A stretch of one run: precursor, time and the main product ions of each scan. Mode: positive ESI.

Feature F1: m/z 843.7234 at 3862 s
No.,mass,INTENSITY
1,183.9887,999
2,184.8786,21
3,719.8170,21
4,758.5387,42
5,783.7538,65
6,784.7068,36
7,825.8340,141

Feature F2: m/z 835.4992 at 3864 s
No.,mass,INTENSITY
1,146.9816,106
2,184.0725,999
3,185.0762,137
4,207.9977,191
5,361.2701,88
6,362.2780,76
7,387.2889,124
8,388.2905,76
9,465.4832,177
10,650.5157,59
11,652.5971,962
12,748.4899,458
13,776.5898,895
14,792.6097,48

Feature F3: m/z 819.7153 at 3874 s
No.,mass,INTENSITY
1,184.0091,999
2,185.0080,258
3,185.9978,106
4,355.1295,45
5,356.1742,27
6,634.7605,52
7,759.7121,48
8,760.6761,39
9,801.7773,161

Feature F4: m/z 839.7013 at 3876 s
No.,mass,INTENSITY
1,146.9814,259
2,280.2991,161
3,281.3023,93
4,292.2988,786
5,293.3023,511
6,310.3092,71
7,311.3127,45
8,634.6472,72
9,647.6526,34
10,656.6292,999
11,659.6508,145
12,661.6671,75
13,780.6207,589
14,839.6915,53

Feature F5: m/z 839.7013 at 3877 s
No.,mass,INTENSITY
1,647.7407,34
2,656.7263,33
3,658.8044,177
4,659.7385,597
5,661.7392,67
6,676.7753,76
7,677.7381,237
8,779.8596,54
9,780.6777,999

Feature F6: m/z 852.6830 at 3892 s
No.,mass,INTENSITY
1,183.9469,506
2,425.4442,21
3,669.6707,27
4,711.6496,999
5,712.2755,31
6,792.6486,140
7,793.6358,526
8,834.8233,33

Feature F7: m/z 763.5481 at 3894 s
No.,mass,INTENSITY
1,95.0848,32
2,100.1114,147
3,109.1006,29
4,124.9990,40
5,146.9815,43
6,184.0726,999
7,185.0763,246
8,186.0771,112
9,496.2701,33
10,552.3247,20
11,651.2029,29
12,667.2359,86

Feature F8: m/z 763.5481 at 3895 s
No.,mass,INTENSITY
1,183.9928,981
2,185.0683,195
3,423.4719,999
4,437.4443,190
5,578.6464,670
6,617.6784,273
7,639.7469,323
8,664.5377,585
9,665.6650,169
10,702.7903,168
11,703.7481,258
12,744.9138,392
13,745.7833,746
14,746.6910,172

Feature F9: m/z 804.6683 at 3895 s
No.,mass,INTENSITY
1,124.9994,25
2,184.0726,999
3,185.0762,202
4,186.0768,57
5,381.2595,20
6,435.3057,20
7,804.6712,475

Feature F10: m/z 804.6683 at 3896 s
No.,mass,INTENSITY
1,184.0047,999
2,185.0117,237
3,186.0343,43
4,605.6335,198
5,619.7157,23
6,663.7290,133
7,680.7566,63
8,705.6379,154
9,744.6906,21
10,745.6436,47
11,761.6684,31
12,785.9132,31
13,786.8586,65
14,787.8904,23

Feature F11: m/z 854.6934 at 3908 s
No.,mass,INTENSITY
1,183.9800,999
2,185.1086,33
3,671.7226,26
4,713.7165,819
5,769.5866,27
6,794.7875,49
7,795.7130,148
8,796.7516,39
9,836.1964,32
10,837.0104,84
11,837.8856,20

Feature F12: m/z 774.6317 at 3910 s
No.,mass,INTENSITY
1,183.9542,999
2,184.7821,21
3,390.2794,32
4,633.6160,156
5,714.6989,24
6,731.5939,109
7,755.7614,37
8,756.7396,109
9,757.6976,27

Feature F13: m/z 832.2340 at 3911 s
No.,mass,INTENSITY
1,147.0652,140
2,149.0444,248
3,221.0838,504
4,225.0422,127
5,239.0943,105
6,266.9983,146
7,281.0502,529
8,285.0088,150
9,299.0606,240
10,341.0168,289
11,355.0686,999
12,359.0273,138
13,400.9832,123
14,415.0353,231

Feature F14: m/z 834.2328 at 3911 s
No.,mass,INTENSITY
1,147.0653,243
2,149.0444,429
3,221.0838,696
4,281.0501,638
5,282.0509,237
6,283.0473,253
7,299.0605,293
8,341.0166,288
9,343.0144,205
10,355.0687,999
11,356.0696,508
12,357.0666,674
13,415.0354,204
14,417.0334,200

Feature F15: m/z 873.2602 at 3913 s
No.,mass,INTENSITY
1,183.9277,420
2,184.9451,115
3,492.3510,102
4,599.5919,464
5,687.7115,425
6,688.7382,96
7,813.3969,999
8,814.5817,559
9,829.4756,180
10,830.5514,145
11,837.0480,151
12,854.7708,865
13,855.6945,597
14,856.7550,125

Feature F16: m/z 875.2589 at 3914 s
No.,mass,INTENSITY
1,146.9812,621
2,160.1400,82
3,184.0726,891
4,274.9673,138
5,601.5319,114
6,636.1968,67
7,669.6157,234
8,670.6093,75
9,691.5955,654
10,692.5975,367
11,733.6019,214
12,734.6068,117
13,815.5883,999
14,816.5913,498

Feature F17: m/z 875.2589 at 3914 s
No.,mass,INTENSITY
1,601.6273,71
2,689.7188,118
3,690.8114,36
4,733.7831,55
5,751.6601,45
6,815.6964,999
7,816.7188,503
8,831.7598,53
9,832.7777,31
10,856.8373,84
11,857.9402,66

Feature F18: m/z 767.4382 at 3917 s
No.,mass,INTENSITY
1,340.0235,204
2,375.4256,415
3,393.4176,999
4,620.8512,66
5,642.7077,42
6,647.7693,44
7,668.7241,43
8,669.6771,70
9,707.6092,123
10,708.8089,132
11,711.6514,40
12,748.6639,44
13,749.9072,212
14,750.5400,167

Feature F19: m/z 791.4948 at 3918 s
No.,mass,INTENSITY
1,184.0149,77
2,321.9840,217
3,416.8452,26
4,417.5062,514
5,435.4462,999
6,605.6156,47
7,606.6624,303
8,645.7309,53
9,649.7429,63
10,650.7155,46
11,667.6227,62
12,772.8842,60
13,773.9303,106
14,774.5925,105

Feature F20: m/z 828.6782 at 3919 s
No.,mass,INTENSITY
1,183.9422,999
2,687.6403,155
3,810.7699,45

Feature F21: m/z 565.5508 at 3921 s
No.,mass,INTENSITY
1,155.0093,153
2,169.0830,165
3,183.1564,156
4,253.1694,284
5,281.2640,432
6,291.2733,290
7,297.2733,253
8,309.2359,999
9,351.3400,169
10,379.4081,245
11,536.6250,209
12,537.6915,154
13,546.6317,166
14,547.5742,519

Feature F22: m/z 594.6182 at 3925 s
No.,mass,INTENSITY
1,95.0849,28
2,239.2362,647
3,254.2835,37
4,267.2673,999
5,272.2937,32
6,295.2982,915
7,300.3247,37
8,310.3089,27
9,323.3295,490
10,328.3577,46
11,356.3873,27
12,536.5743,48
13,576.6052,129
14,594.6096,284

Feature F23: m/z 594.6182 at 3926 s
No.,mass,INTENSITY
1,239.1728,450
2,267.2202,908
3,272.2646,70
4,295.2694,999
5,300.3257,147
6,309.3033,70
7,310.3215,89
8,323.3079,589
9,328.3387,220
10,356.3963,140
11,536.6086,114
12,575.6549,27
13,576.6657,341
14,577.5813,128

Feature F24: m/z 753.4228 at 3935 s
No.,mass,INTENSITY
1,339.9755,195
2,361.3677,398
3,379.3589,999
4,392.3425,439
5,393.3102,379
6,693.5679,115
7,695.6059,147
8,696.6084,353
9,697.6189,206
10,709.6698,262
11,710.5993,155
12,734.7543,169
13,735.7756,508
14,736.6012,256

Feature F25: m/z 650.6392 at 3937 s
No.,mass,INTENSITY
1,349.2648,5
2,386.3234,6
3,387.2678,9
4,441.4399,7
5,442.3637,33
6,443.3415,63
7,444.3459,46
8,593.5143,9
9,594.4943,34
10,595.5098,6
11,614.7460,5
12,632.6931,247
13,633.6700,30
14,650.6480,999

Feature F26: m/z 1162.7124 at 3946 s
No.,mass,INTENSITY
1,572.5842,276
2,573.6674,293
3,601.5715,304
4,639.0009,212
5,639.8303,290
6,866.6826,206
7,1069.0155,228
8,1103.0277,623
9,1105.0961,208
10,1119.0679,244
11,1126.9058,208
12,1144.4397,450
13,1145.2576,999
14,1146.1274,293

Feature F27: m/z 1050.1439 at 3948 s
No.,mass,INTENSITY
1,268.2991,27
2,296.3304,24
3,297.3335,20
4,524.5749,488
5,525.5776,999
6,526.5806,578
7,527.5843,59

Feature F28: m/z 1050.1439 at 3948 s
No.,mass,INTENSITY
1,524.9331,828
2,525.6721,999
3,526.4886,473

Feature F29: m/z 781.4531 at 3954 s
No.,mass,INTENSITY
1,340.0296,181
2,389.4518,424
3,407.4531,999
4,656.7450,35
5,762.7062,26
6,763.7925,63
7,764.5248,158

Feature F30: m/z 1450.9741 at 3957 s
No.,mass,INTENSITY
1,573.6003,55
2,575.6134,344
3,576.6083,175
4,601.6127,355
5,602.6241,184
6,847.5500,136
7,848.6003,96
8,849.5793,941
9,850.5491,504
10,857.5563,48
11,875.5701,999
12,876.5542,600
13,877.5538,149
14,878.5537,77

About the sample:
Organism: Homo sapiens
Instrument: LTQ Orbitrap Velos
Method: lipidomics, positive mode
Treatment: MERS-CoV expressing RFP infection
Material: Calu-3 2B4 cells
Time: 18 hours
Data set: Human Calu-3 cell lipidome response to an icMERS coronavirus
